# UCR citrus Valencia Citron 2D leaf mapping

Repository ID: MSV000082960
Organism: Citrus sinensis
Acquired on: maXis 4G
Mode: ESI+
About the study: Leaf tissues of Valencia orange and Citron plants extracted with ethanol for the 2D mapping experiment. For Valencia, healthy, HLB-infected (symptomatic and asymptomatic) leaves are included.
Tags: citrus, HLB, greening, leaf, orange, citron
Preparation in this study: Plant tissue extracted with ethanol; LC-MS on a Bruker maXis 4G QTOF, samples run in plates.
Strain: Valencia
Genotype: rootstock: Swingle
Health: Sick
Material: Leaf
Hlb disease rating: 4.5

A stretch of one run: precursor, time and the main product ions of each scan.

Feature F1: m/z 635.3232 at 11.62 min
strong (>30%): 635.3237
medium (5-30%): 445.2017 461.2320 489.2722 561.2881 562.2931 563.2825
weak (<5%): 346.7849 351.2743 369.6777 379.1498 386.1597 406.0072 417.1746 431.1980 446.2030 446.4518 447.2273 460.2115 461.3461 462.2466 463.2540 469.7642 469.9888 506.5302 520.2469 522.7337 533.2675 534.2621 535.2957 544.6489 564.3246 607.3038 615.0727 633.4150 633.5105

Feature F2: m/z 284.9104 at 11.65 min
strong (>30%): 210.8859 220.8739 251.9073 256.8855 259.8994 261.8969 279.9051 283.2767
medium (5-30%): 115.9658 116.9728 117.8723 134.9824 212.8817 215.8614 230.8921 231.8786 233.9039 235.8961 236.8641 238.8772 239.8727 240.8928 241.2637 244.8947 253.9034 256.9168 262.8927 263.8914 279.8525 280.9101 281.8999 282.8939 283.1796

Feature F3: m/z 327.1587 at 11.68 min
strong (>30%): 261.8932 279.9069 327.1629
medium (5-30%): 116.9723 147.0464 162.9839 180.9206 210.8809 212.0823 213.0884 222.8859 228.8942 233.8683 233.8981 234.8961 236.0746 239.0658 239.9073 240.0777 241.0501 243.0756 251.8730 253.0938 253.1231 262.8984 263.1107 263.8852 264.8950 268.0842 270.1101 271.0934 281.1086 284.2959 285.0989 297.1183 304.9181

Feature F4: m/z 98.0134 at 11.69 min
strong (>30%): 88.0027 98.0118

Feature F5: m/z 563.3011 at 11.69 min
strong (>30%): 563.3021
medium (5-30%): 405.2036 419.2290 433.1951 434.2399 435.2529 447.2168 448.2226 536.3057
weak (<5%): 164.8959 179.1419 209.0462 268.1889 274.1544 342.1949 345.2168 355.7405 378.9159 401.8458 403.1773 406.2240 414.7623 420.2323 433.1031 436.2504 447.1620 449.2685 460.2023 461.2326 507.2785 508.2835 519.3108 535.2165 535.2560 535.2982 535.5450

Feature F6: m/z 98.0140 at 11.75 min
strong (>30%): 86.5052 95.5127

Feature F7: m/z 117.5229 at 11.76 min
strong (>30%): 76.9298 94.9437 115.9643

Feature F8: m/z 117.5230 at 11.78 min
strong (>30%): 76.9354 93.9491 94.9436 97.9943 104.9407 115.9658

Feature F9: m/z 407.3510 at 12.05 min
strong (>30%): 141.0560 407.3532
medium (5-30%): 101.0156 360.8193 389.3435
weak (<5%): 119.0632 123.0408 161.0128 165.1372 166.0993 169.2015 211.1452 233.2271 237.1178 237.1898 252.8774 274.9722 302.8578 317.1863 345.8272 355.0196 359.8975 361.1827 390.3401

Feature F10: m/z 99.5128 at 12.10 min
strong (>30%): 88.0042 97.0097
medium (5-30%): 90.9445 98.0052

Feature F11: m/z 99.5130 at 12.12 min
strong (>30%): 97.0104
medium (5-30%): 74.9387 79.9905 88.0598 89.0019 92.9480 98.0111

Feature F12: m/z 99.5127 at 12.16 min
strong (>30%): 88.0058 97.0098
medium (5-30%): 92.9480 93.9485

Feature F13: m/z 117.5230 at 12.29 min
strong (>30%): 76.9313 94.9409 115.9647

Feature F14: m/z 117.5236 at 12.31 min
strong (>30%): 75.0570 94.9461 115.9647

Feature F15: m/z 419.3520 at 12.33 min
strong (>30%): 153.0554 419.3559
medium (5-30%): 141.0544
weak (<5%): 125.0610 143.0507 152.9776 154.0616 155.0145 183.0424 238.9201 250.0689 251.0623 284.8233 352.9639 353.9309 355.7967 363.2991 406.9811

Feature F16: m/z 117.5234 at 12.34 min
strong (>30%): 76.0385 76.9319 101.0220

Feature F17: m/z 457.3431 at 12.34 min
strong (>30%): 457.3467
medium (5-30%): 120.9665 233.0903 284.8211 345.2128 363.2258
weak (<5%): 121.1001 144.9944 176.0275 184.8909 190.9061 213.8926 235.0937 249.0254 253.8258 260.9157 273.0889 286.8104 320.8588 320.9870 346.2195 368.8150 390.7776 393.7335 397.7583 397.8685 399.0862 408.4178 409.7774 413.8743 418.9138 429.8021 433.1001 451.0096 451.7863 453.1744

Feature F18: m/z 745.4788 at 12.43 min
strong (>30%): 80.9472 148.9993 284.8185 335.2567 597.4956 598.4952 599.5064 600.5086 601.5101 619.4822 743.4553
medium (5-30%): 182.8966 219.9014 262.2274 263.2135 270.9608 290.1078 300.1246 338.2848 351.9665 436.9802 467.2446 489.2001 526.7168 534.6602 582.6689 604.1273 618.5074 620.4565 653.9562 700.9906 711.3915 726.5715 728.2892 741.5389 742.5624

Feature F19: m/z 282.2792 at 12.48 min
strong (>30%): 87.0388 90.9751 130.1313 155.0887 192.8728 195.0692 210.8904 220.8738 228.8949 233.8924 240.2479 240.2721 243.8846 251.9189 261.8993 279.9343
medium (5-30%): 84.0508 85.1029 97.0989 128.1440 133.9706 149.1045 207.8855 207.9819 215.8951 229.8941 230.8801 238.8788 240.8819 241.8640 249.9155 256.9148 257.8815 277.9101

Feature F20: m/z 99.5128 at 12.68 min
strong (>30%): 83.9991 88.0072 89.0020 97.0092 98.0077
medium (5-30%): 84.9946

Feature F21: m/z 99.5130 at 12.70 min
strong (>30%): 97.0098
medium (5-30%): 83.0490 88.0027 89.0029 92.9504 98.0069

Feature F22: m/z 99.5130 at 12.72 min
strong (>30%): 83.0870 92.9465 97.0081

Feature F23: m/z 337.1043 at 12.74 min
strong (>30%): 337.1005
medium (5-30%): 162.9027 185.9399 204.8884 209.0841 218.1141 242.8759 291.2260 295.9122 314.0129 319.2305 334.2737 335.1958 335.2518
weak (<5%): 167.9180

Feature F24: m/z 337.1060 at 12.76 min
strong (>30%): 337.1065
medium (5-30%): 82.9388 109.1027 116.9742 132.9810 155.0066 184.2143 257.9841 318.7450 334.9413 335.2106
weak (<5%): 80.9419 119.9595 120.8645 190.9037 248.9256 269.8632 317.1711 321.0339 325.0981 335.0965

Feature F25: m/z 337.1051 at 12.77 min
strong (>30%): 337.1023
medium (5-30%): 81.0692 95.0843 142.0655 177.0005 195.0712 199.0012 203.0246 254.2507 275.0652 277.1575 277.2516 278.9057 290.8546 305.1793 326.9082 335.2057

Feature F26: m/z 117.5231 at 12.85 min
strong (>30%): 76.9333 94.9458 104.0125

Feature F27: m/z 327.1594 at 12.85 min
strong (>30%): 90.9800 262.8958 279.9074 327.1624
medium (5-30%): 118.9681 121.0205 183.0811 210.8869 216.9000 221.8999 227.0715 234.8502 234.9013 238.8777 239.0694 240.8754 241.0256 243.8817 251.9164 256.9005 261.8377 261.8989 269.9180 271.0994 276.1411 280.9048 281.9026 282.9077 283.3176 285.1105 303.8648 308.2574 311.1304 312.1383 325.1369 325.3418

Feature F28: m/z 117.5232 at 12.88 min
strong (>30%): 76.0406 76.9323 85.0390

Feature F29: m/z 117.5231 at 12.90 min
strong (>30%): 85.4703 94.9462 106.5253 108.4428 115.5291

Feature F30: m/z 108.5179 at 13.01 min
strong (>30%): 97.0118 106.0188

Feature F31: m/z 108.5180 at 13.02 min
strong (>30%): 88.0067 97.0017 98.0084 105.9835

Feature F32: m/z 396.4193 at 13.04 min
strong (>30%): 396.4207
medium (5-30%): 90.9782 144.1378 166.9827 184.8882 226.9555 228.0383 268.8885 273.0287 310.8399 354.7985
weak (<5%): 80.9480 88.0769 145.1002 159.9762 173.9208 225.1151 225.8818 232.9068 253.1156 279.0122 315.8038 334.8136 351.8369 367.0292 371.7881 373.8187 379.3033 391.7561 394.3335 394.3566

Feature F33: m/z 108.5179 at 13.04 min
strong (>30%): 97.0119 98.0069 100.0146 101.8507
medium (5-30%): 96.8964

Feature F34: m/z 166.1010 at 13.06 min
strong (>30%): 166.0993
medium (5-30%): 86.0624 110.0650 120.0789 124.0639 124.0860 125.0721 125.0902 125.1047 126.1007 142.9785 148.0889
weak (<5%): 149.0202

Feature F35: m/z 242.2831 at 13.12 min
strong (>30%): 90.9782 91.1227 131.0463 145.0807 151.9712 161.9704 182.0757 198.2331 199.1263 200.0476 201.1015 201.9238 201.9730 209.1746 229.8831

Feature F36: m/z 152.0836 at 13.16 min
strong (>30%): 95.0585 110.0745 111.0270 123.0815 125.0832
medium (5-30%): 134.0947

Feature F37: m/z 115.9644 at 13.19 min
strong (>30%): 115.9640
medium (5-30%): 104.9517

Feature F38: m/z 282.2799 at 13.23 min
strong (>30%): 282.2826
medium (5-30%): 80.9458 87.0781 97.0994 111.0828 111.1137 116.9710 123.1178 127.1175 145.0160 169.9527 174.9906 185.9280 189.0805 215.8826 216.9226 220.8675 225.1170 230.8622 233.9016 236.1380 240.1551 240.2628 243.1115 256.8911 261.8358 261.9013 279.8487 279.8788 279.9001
weak (<5%): 180.0776

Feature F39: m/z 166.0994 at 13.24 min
strong (>30%): 124.0900 166.0979
medium (5-30%): 123.0905 125.0822 137.1054 148.0842
weak (<5%): 80.9481

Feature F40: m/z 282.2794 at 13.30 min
strong (>30%): 282.2833
medium (5-30%): 80.9495 82.9249 109.0898 117.0238 128.1096 188.0099 192.9364 210.8788 215.8965 223.2400 233.9007 238.0600 240.2793 252.1890 258.8954 259.8954 261.8937 264.0976 265.2488 266.0937 279.8633 279.9090
